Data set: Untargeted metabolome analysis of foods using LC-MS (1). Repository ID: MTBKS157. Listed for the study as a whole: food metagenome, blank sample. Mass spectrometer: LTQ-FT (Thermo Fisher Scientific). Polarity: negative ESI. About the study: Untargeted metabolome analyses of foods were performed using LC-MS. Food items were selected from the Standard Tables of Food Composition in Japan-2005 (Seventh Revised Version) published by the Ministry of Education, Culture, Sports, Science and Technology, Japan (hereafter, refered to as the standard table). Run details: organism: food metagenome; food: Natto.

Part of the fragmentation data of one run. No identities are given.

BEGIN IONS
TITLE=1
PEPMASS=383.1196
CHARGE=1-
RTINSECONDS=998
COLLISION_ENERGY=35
365.255 35
364.265 22
339.305 23
323.116 14
321.166 100
298.272 19
263.035 26
253.235 20
235.195 21
221.151 35
203.062 41
185.014 22
178.997 45
161.052 18
142.938 33
140.982 23
118.974 10
112.983 25
END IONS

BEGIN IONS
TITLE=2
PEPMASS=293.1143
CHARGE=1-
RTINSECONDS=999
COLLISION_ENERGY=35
275.099 100
249.141 6
163.981 15
127.984 7
END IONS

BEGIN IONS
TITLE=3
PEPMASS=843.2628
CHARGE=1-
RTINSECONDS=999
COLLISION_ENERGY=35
826.253 13
825.471 72
824.427 100
813.356 7
812.545 5
807.457 4
806.216 7
799.357 9
745.631 12
727.472 5
726.370 5
697.325 4
681.405 6
635.389 8
593.317 6
567.445 5
507.236 4
355.736 5
END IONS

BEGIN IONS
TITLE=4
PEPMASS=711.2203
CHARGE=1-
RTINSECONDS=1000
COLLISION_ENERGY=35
693.409 64
692.320 100
676.398 10
675.331 5
674.415 7
667.336 5
666.327 7
665.144 12
613.302 12
612.312 10
575.495 5
574.481 10
573.449 5
563.247 7
556.524 5
555.341 5
454.414 5
369.308 5
END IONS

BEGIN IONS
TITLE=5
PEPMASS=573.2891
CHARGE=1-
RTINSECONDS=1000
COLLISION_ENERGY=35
556.358 35
555.369 100
511.345 3
END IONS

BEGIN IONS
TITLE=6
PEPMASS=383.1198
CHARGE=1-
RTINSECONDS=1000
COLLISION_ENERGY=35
365.147 39
364.126 18
339.277 42
338.202 13
323.192 12
321.139 100
263.112 38
253.201 11
235.053 25
221.124 34
203.087 37
178.866 29
160.992 10
142.990 28
140.989 15
131.015 12
118.928 14
112.966 22
END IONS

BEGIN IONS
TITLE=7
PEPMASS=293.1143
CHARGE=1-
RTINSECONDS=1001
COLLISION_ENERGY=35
275.104 100
249.111 7
164.011 16
128.043 6
END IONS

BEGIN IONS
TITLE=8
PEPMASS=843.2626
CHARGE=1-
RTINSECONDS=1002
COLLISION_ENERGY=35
825.422 100
824.332 94
813.586 12
807.392 21
798.520 7
745.440 21
728.291 6
716.375 9
709.413 16
629.188 8
548.159 6
512.472 8
511.533 7
429.392 6
428.365 7
338.295 13
309.026 6
308.218 7
END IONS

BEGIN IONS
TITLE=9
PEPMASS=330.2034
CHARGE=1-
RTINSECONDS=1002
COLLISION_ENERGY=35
312.149 7
286.195 100
229.259 6
201.101 8
127.992 3
END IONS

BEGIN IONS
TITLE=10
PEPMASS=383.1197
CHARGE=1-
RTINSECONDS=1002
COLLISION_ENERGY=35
365.231 43
364.184 15
339.258 21
323.163 11
321.106 100
299.327 10
293.166 10
263.050 36
253.098 14
235.108 31
221.142 36
203.083 40
185.090 19
178.978 31
160.991 12
143.008 24
140.943 15
113.000 17
END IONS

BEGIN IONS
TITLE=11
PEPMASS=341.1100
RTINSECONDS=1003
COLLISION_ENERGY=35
324.100 24
323.330 100
322.387 33
311.048 34
310.245 14
296.917 74
266.222 54
244.190 28
226.012 48
221.079 22
213.114 48
210.026 22
203.064 24
185.133 19
131.068 16
126.981 14
114.974 14
114.034 14
END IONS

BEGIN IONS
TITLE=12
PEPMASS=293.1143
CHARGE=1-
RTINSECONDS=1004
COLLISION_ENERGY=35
275.124 100
249.256 6
164.071 16
128.031 7
END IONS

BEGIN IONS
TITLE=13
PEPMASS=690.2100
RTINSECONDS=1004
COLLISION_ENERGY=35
672.411 17
671.419 67
646.277 54
645.605 12
628.232 28
600.451 13
592.455 40
591.770 20
586.558 12
556.705 18
503.026 100
485.393 28
443.311 18
442.678 66
413.070 29
383.191 90
340.948 65
317.043 11
END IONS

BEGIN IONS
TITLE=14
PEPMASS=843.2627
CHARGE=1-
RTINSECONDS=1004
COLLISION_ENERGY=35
826.521 9
825.450 89
824.329 100
818.984 9
813.253 6
799.259 15
798.382 14
782.734 9
776.389 7
746.606 8
745.369 16
744.585 12
710.381 9
586.166 7
473.449 6
421.071 6
339.118 7
337.966 8
END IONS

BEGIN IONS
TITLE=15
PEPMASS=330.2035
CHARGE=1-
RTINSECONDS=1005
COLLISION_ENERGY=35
312.185 9
286.195 100
241.138 2
229.141 7
201.126 6
127.844 3
END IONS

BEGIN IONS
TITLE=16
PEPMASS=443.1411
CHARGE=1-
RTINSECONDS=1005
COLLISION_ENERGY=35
425.315 3
424.261 4
413.346 18
412.256 100
398.309 3
380.350 2
355.268 12
201.034 4
171.085 4
END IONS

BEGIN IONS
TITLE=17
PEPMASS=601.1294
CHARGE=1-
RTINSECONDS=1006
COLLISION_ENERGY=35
584.393 23
583.330 100
582.432 52
566.399 13
565.611 20
557.325 19
556.395 23
503.422 21
502.381 26
470.313 11
465.326 17
442.939 22
383.276 67
355.059 14
341.164 23
323.009 10
259.231 12
258.137 57
END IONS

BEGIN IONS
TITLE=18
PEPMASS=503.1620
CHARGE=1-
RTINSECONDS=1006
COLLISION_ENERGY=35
486.256 58
485.239 100
484.299 92
473.238 10
472.257 12
469.363 10
459.370 14
458.461 30
443.100 37
440.216 10
412.247 9
383.188 52
374.222 25
373.317 21
355.259 14
341.078 68
321.080 10
261.173 17
END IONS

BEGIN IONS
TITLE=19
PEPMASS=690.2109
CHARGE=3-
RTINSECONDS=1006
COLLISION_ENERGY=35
673.401 5
672.450 64
671.308 100
659.568 5
654.412 10
646.818 7
645.954 72
628.268 7
626.427 8
592.571 10
591.785 15
574.502 5
503.111 65
442.883 56
412.799 17
383.168 52
347.302 5
341.052 41
END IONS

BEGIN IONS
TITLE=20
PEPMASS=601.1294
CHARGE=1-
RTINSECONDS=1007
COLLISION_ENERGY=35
584.369 73
583.356 100
571.285 7
567.285 11
566.171 11
565.207 7
558.241 7
557.306 13
503.240 19
470.248 10
442.825 19
384.192 10
383.225 71
373.119 9
355.268 16
341.003 26
224.079 7
178.966 9
END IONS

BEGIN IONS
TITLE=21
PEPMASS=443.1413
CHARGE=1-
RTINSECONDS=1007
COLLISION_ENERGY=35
425.311 3
424.293 5
413.391 23
412.296 100
399.380 2
398.286 4
380.301 3
356.371 2
355.324 11
201.123 5
171.102 3
END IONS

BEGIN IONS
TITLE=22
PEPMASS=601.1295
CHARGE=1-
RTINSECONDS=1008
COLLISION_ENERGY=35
584.346 25
583.375 100
582.336 58
566.502 10
557.380 19
556.319 20
541.224 10
538.314 10
503.226 24
502.272 18
497.344 9
470.394 8
465.381 19
443.119 13
383.270 59
355.217 18
341.118 36
258.277 32
END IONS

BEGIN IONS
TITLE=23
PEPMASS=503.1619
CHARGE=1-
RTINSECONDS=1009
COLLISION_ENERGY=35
486.315 68
485.221 98
484.289 100
472.473 15
469.471 9
467.031 15
459.346 20
458.240 24
442.890 36
440.216 19
383.170 47
374.212 22
373.252 27
355.276 18
341.090 52
261.251 25
256.144 9
179.060 10
END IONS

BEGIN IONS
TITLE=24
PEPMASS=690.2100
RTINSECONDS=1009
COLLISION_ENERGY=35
672.294 100
671.270 63
659.538 9
655.393 7
654.305 6
653.406 7
646.220 49
645.504 16
628.521 12
626.366 6
592.336 12
591.449 14
503.009 50
485.113 12
442.802 35
413.005 12
383.118 37
341.143 28
END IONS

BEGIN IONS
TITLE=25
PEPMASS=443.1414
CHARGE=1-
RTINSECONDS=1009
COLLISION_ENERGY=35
425.280 4
424.264 5
413.380 20
412.326 100
398.383 4
355.304 13
201.093 3
171.120 3
END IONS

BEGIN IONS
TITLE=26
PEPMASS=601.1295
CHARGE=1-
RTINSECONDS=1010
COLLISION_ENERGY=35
585.380 7
584.290 84
583.342 100
572.353 6
567.532 9
566.270 16
558.428 7
557.373 14
504.345 8
503.144 10
486.398 9
470.254 10
465.440 6
442.945 16
384.182 9
383.211 59
355.343 16
340.999 25
END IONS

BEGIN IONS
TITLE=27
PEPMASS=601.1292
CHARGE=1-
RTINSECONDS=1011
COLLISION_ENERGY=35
591.639 9
584.352 35
583.324 100
582.344 37
566.394 16
565.340 11
557.414 16
556.449 13
541.211 8
503.351 15
502.414 20
470.135 20
465.291 11
442.984 13
383.144 55
355.232 13
341.011 26
258.220 15
END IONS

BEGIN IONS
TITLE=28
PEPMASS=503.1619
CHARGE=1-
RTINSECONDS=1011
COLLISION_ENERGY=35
486.325 86
485.289 97
484.253 100
468.104 15
459.369 20
458.389 33
443.035 39
441.262 12
440.332 20
412.828 15
383.264 45
374.215 36
373.244 33
355.315 19
341.096 68
323.264 13
261.149 36
242.146 14
END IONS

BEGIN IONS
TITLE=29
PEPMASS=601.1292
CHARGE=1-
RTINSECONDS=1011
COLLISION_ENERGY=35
585.282 11
584.358 77
583.335 100
567.330 7
565.434 7
558.348 15
557.404 10
504.432 6
503.360 16
501.266 7
486.532 9
470.298 14
465.129 6
442.899 8
384.145 8
383.233 56
355.206 13
340.996 26
END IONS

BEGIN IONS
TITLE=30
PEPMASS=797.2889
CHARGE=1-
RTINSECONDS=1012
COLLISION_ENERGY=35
780.169 7
779.446 100
778.393 41
767.419 18
765.781 6
761.191 6
754.295 10
753.335 18
752.253 10
699.279 41
635.164 5
633.322 6
617.139 7
573.260 5
545.133 8
454.432 5
293.303 51
292.193 8
END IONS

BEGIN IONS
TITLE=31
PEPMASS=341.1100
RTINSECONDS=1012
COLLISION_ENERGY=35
324.230 57
323.250 68
310.230 45
297.156 60
266.276 40
226.030 100
225.032 24
224.156 21
220.986 68
213.247 28
212.127 23
210.178 24
203.261 24
182.143 27
179.074 77
171.079 21
114.020 33
113.115 20
END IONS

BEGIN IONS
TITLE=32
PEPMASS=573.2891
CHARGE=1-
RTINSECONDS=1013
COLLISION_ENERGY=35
556.444 3
555.306 100
537.330 2
511.340 5
END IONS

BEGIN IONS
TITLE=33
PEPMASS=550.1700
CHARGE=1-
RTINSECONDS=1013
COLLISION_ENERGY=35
532.206 85
531.252 49
520.462 8
516.330 8
514.416 9
506.188 31
505.298 13
504.164 100
503.296 33
488.207 11
452.315 6
435.341 5
421.290 8
403.426 6
359.930 8
346.153 8
316.123 6
259.195 14
END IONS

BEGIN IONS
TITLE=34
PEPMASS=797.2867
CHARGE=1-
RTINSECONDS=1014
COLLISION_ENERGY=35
780.712 20
779.470 100
778.670 66
777.556 8
766.328 8
754.508 28
753.399 18
752.352 14
749.324 11
699.273 36
682.649 8
681.697 18
667.420 8
661.560 10
637.454 7
573.295 7
544.459 8
293.181 73
END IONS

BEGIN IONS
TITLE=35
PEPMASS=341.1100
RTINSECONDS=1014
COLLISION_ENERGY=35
324.159 29
323.156 82
322.356 21
310.274 32
297.154 99
280.783 16
266.277 35
245.069 24
225.995 76
225.157 10
224.190 20
221.039 11
182.198 26
179.040 100
169.057 15
149.065 23
115.019 10
113.085 12
END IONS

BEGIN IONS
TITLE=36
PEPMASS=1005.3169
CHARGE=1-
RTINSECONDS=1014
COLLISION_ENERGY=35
987.546 75
986.614 100
961.598 39
960.603 8
943.615 9
939.629 14
907.613 32
906.518 13
890.658 12
871.301 9
850.701 15
811.341 9
756.189 14
752.580 14
723.116 11
677.170 9
512.422 8
462.455 14
END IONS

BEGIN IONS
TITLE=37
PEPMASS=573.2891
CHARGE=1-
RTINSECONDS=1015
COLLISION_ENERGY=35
556.212 3
555.306 100
511.314 5
END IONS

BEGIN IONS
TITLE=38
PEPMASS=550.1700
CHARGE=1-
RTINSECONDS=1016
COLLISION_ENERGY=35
532.232 75
531.242 86
520.342 17
519.340 8
516.114 6
515.342 11
506.342 51
505.416 51
504.175 100
503.232 41
488.137 17
463.104 12
445.169 10
413.963 7
404.265 7
316.282 7
259.228 19
228.173 9
END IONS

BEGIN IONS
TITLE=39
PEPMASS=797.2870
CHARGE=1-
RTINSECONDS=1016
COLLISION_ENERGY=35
779.264 100
778.369 73
761.361 36
753.261 21
735.017 18
734.368 19
699.402 46
682.307 35
681.441 19
667.091 21
665.742 14
661.293 25
643.126 12
605.878 21
578.344 30
560.355 15
460.997 13
293.207 61
END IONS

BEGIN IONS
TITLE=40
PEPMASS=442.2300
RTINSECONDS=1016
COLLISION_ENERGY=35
424.320 6
412.343 100
400.336 2
398.442 4
355.187 6
173.095 3
171.151 5
END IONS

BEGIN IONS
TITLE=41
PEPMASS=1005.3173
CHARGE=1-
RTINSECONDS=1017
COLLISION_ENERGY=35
987.570 36
986.410 100
969.269 10
961.290 9
960.527 23
945.170 8
942.815 8
917.629 5
907.366 35
906.394 28
889.568 6
888.602 8
846.707 8
705.512 6
688.308 13
672.905 6
603.387 5
571.672 12
END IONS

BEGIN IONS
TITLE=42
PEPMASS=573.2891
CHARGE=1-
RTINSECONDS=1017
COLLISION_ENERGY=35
556.341 4
555.292 100
537.319 2
511.349 4
END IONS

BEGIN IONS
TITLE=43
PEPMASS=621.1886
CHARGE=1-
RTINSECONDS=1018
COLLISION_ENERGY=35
603.310 66
602.405 21
586.371 6
585.212 8
577.400 7
576.344 12
574.181 3
568.136 5
540.332 9
523.224 7
522.294 5
503.066 100
485.104 13
442.999 61
412.852 16
383.265 44
341.069 50
279.293 4
END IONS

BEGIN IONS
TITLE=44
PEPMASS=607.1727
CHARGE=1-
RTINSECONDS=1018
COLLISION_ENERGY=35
589.304 100
588.365 81
571.293 17
563.345 17
562.414 10
546.542 13
545.676 12
542.272 22
521.797 11
509.413 13
508.534 14
503.239 32
477.336 19
459.098 11
443.039 15
383.144 13
341.128 14
250.232 12
END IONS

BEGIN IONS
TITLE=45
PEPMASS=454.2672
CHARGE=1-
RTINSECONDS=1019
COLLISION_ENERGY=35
437.364 2
436.330 35
410.398 5
409.379 2
393.337 4
308.274 100
290.304 15
242.179 40
224.098 19
206.143 6
198.198 8
195.128 2
180.152 5
END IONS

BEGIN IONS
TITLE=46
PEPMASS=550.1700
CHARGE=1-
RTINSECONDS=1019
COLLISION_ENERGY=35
532.233 97
531.221 99
520.375 12
514.325 9
506.250 39
505.225 28
504.026 100
502.948 59
488.301 13
463.394 8
462.357 7
421.339 9
414.215 7
404.238 7
341.995 9
341.201 8
293.150 11
258.981 23
END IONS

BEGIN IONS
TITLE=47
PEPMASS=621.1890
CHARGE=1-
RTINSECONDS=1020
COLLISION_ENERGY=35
603.280 89
602.248 26
586.374 5
577.265 6
576.380 9
559.403 4
555.406 6
540.406 14
523.301 4
522.264 6
505.258 4
503.106 100
485.129 13
443.015 74
412.828 20
383.189 52
341.086 60
279.287 4
END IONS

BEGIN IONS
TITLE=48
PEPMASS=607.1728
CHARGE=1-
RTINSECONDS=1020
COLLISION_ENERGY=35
589.339 100
588.322 98
572.378 11
563.282 16
562.469 24
546.186 20
542.090 19
519.218 15
509.177 30
508.357 23
503.442 19
502.806 17
477.336 46
444.391 10
443.216 17
413.227 11
383.177 14
341.006 14
END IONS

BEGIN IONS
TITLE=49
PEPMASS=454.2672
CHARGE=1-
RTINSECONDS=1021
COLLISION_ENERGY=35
437.320 5
436.303 39
435.251 2
423.336 2
410.406 5
409.196 4
393.416 4
308.306 100
290.286 18
242.154 45
224.116 18
211.151 2
206.110 8
198.163 8
195.199 3
180.190 5
END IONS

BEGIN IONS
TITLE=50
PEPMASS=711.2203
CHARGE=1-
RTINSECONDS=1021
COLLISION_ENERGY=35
694.419 4
693.334 49
692.360 100
676.466 9
675.476 4
667.364 5
666.496 7
665.504 6
649.250 3
613.449 9
612.352 8
605.183 4
590.948 3
582.296 7
575.331 5
574.431 12
555.452 6
445.347 3
END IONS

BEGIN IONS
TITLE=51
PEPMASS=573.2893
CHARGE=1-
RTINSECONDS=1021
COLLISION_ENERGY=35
556.326 38
555.332 100
511.367 4
END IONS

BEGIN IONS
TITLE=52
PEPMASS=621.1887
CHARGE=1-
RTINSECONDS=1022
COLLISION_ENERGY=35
603.278 68
602.254 21
586.453 3
585.278 5
577.396 6
576.589 5
540.442 5
523.402 6
522.319 4
503.033 100
485.276 11
442.911 57
412.812 22
383.149 47
341.126 44
323.203 6
279.170 3
178.986 4
END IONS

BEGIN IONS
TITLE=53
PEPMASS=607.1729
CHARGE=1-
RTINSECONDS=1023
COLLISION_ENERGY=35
589.319 100
588.343 78
577.533 12
571.379 16
563.312 18
562.426 26
545.225 14
542.228 13
516.478 11
509.249 12
508.232 15
503.221 14
492.240 12
486.298 10
477.388 25
471.126 11
383.287 20
341.145 16
END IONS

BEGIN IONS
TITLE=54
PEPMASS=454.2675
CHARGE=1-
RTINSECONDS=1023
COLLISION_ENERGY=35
437.354 5
436.329 37
435.384 3
410.352 5
409.311 2
393.328 5
308.238 100
290.266 16
242.123 41
224.094 19
206.114 7
198.139 9
195.119 3
180.093 4
END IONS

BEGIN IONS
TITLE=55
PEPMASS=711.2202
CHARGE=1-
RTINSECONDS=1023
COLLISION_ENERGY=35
694.593 6
693.332 80
692.339 100
691.736 8
676.520 22
675.284 9
667.404 15
666.324 8
665.500 10
664.668 7
613.337 20
612.327 16
596.756 6
574.521 15
573.211 7
555.279 7
368.325 7
337.262 7
END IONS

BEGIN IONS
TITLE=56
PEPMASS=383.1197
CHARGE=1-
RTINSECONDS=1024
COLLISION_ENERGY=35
365.193 19
364.253 10
339.241 19
323.163 12
321.180 100
263.084 19
253.116 27
235.164 25
221.073 17
203.016 21
185.075 6
178.947 24
160.926 11
143.007 19
141.021 14
130.913 13
118.997 6
112.883 21
END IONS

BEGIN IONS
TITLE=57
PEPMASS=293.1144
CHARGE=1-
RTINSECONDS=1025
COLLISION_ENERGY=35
275.184 100
249.269 5
163.999 8
127.995 10
END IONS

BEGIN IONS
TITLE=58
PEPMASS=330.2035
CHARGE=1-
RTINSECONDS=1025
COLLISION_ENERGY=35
312.258 7
286.181 100
229.235 8
201.098 3
128.005 2
END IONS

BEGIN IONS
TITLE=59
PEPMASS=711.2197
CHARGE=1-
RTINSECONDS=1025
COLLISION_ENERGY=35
694.437 3
693.394 51
692.336 100
676.516 9
675.524 4
667.336 9
666.294 12
665.078 11
613.441 5
612.389 13
575.456 5
574.379 13
573.593 12
564.201 4
563.386 7
488.335 4
454.323 3
368.280 3
END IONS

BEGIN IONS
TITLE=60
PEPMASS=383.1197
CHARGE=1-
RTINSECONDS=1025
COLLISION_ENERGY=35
365.169 18
364.237 8
339.266 13
323.271 7
321.186 100
263.057 21
253.158 31
235.139 18
221.051 20
203.062 24
185.175 9
178.988 25
161.080 12
143.026 18
141.025 12
130.837 9
124.913 6
112.844 16
END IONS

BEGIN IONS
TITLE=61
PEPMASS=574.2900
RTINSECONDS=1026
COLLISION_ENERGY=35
556.320 40
555.349 100
511.303 3
END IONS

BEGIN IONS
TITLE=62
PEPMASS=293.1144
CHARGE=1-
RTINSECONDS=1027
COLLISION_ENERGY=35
275.102 100
249.133 6
164.009 16
128.038 8
END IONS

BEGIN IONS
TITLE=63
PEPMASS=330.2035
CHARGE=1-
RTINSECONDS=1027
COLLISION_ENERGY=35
312.283 6
286.221 100
229.184 6
201.157 3
END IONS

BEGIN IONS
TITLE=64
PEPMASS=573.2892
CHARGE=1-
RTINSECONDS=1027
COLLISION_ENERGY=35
556.367 41
555.372 100
537.418 2
511.326 3
END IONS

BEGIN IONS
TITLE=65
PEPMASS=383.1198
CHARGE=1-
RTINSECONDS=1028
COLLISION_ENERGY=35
365.269 19
364.259 13
339.167 13
338.183 16
323.183 9
321.129 100
303.106 7
263.033 25
253.176 25
235.145 23
221.153 16
203.037 15
184.990 13
178.991 37
160.912 11
142.941 30
130.905 12
112.991 16
END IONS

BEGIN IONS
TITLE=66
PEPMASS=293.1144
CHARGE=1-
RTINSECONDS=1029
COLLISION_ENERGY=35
275.081 100
249.159 7
164.083 14
128.003 7
END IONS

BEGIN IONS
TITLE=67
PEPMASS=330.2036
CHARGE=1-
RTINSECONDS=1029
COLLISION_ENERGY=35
312.177 7
286.208 100
229.114 6
201.066 2
END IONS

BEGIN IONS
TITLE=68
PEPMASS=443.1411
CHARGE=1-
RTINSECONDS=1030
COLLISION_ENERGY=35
425.330 5
424.322 4
413.295 22
412.300 100
400.423 6
398.264 6
380.323 2
356.439 3
355.258 12
201.089 5
171.076 3
END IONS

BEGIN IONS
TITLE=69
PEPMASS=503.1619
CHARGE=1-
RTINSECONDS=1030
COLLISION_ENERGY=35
487.289 16
486.294 100
485.296 20
474.331 9
469.314 10
460.440 4
459.254 6
444.152 10
443.519 5
389.277 6
388.469 6
384.277 6
375.225 9
374.184 5
347.093 4
342.067 13
340.923 6
261.232 8
END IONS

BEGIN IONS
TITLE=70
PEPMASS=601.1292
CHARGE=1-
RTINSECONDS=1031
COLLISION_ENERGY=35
584.446 44
583.362 100
582.393 49
566.316 12
557.511 8
556.569 23
538.633 7
503.347 26
502.246 32
485.184 10
484.288 9
470.131 21
465.267 26
383.126 79
355.208 20
340.862 46
258.103 45
179.088 7
END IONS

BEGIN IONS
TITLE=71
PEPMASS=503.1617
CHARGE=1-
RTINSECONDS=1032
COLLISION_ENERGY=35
486.293 53
485.244 83
484.288 100
473.294 12
472.378 18
469.222 10
459.339 10
458.312 30
442.846 46
440.352 17
412.943 16
383.215 48
374.278 37
373.278 28
355.290 22
341.063 73
261.235 20
179.009 14
END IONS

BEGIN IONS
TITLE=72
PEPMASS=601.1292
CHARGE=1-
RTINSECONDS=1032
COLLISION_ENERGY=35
584.375 99
583.352 100
572.486 11
571.600 7
566.464 13
557.387 11
541.190 7
503.318 23
487.483 10
470.361 17
465.186 12
442.957 27
384.068 9
383.199 67
373.257 9
355.335 21
340.971 36
178.891 8
END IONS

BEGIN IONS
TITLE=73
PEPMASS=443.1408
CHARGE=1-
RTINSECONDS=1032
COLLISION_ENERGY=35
425.442 9
424.243 4
413.278 21
412.292 100
400.436 8
399.384 2
398.304 4
380.373 2
356.348 2
355.254 10
240.146 2
201.098 6
171.056 3
END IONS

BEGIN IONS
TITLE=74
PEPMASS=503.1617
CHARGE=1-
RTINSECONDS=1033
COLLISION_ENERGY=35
487.246 17
486.332 100
485.715 18
474.205 7
469.349 10
468.259 14
460.365 19
459.261 4
443.963 10
442.358 6
416.255 5
412.818 5
389.347 16
384.271 5
372.184 5
342.139 6
262.207 4
261.177 23
END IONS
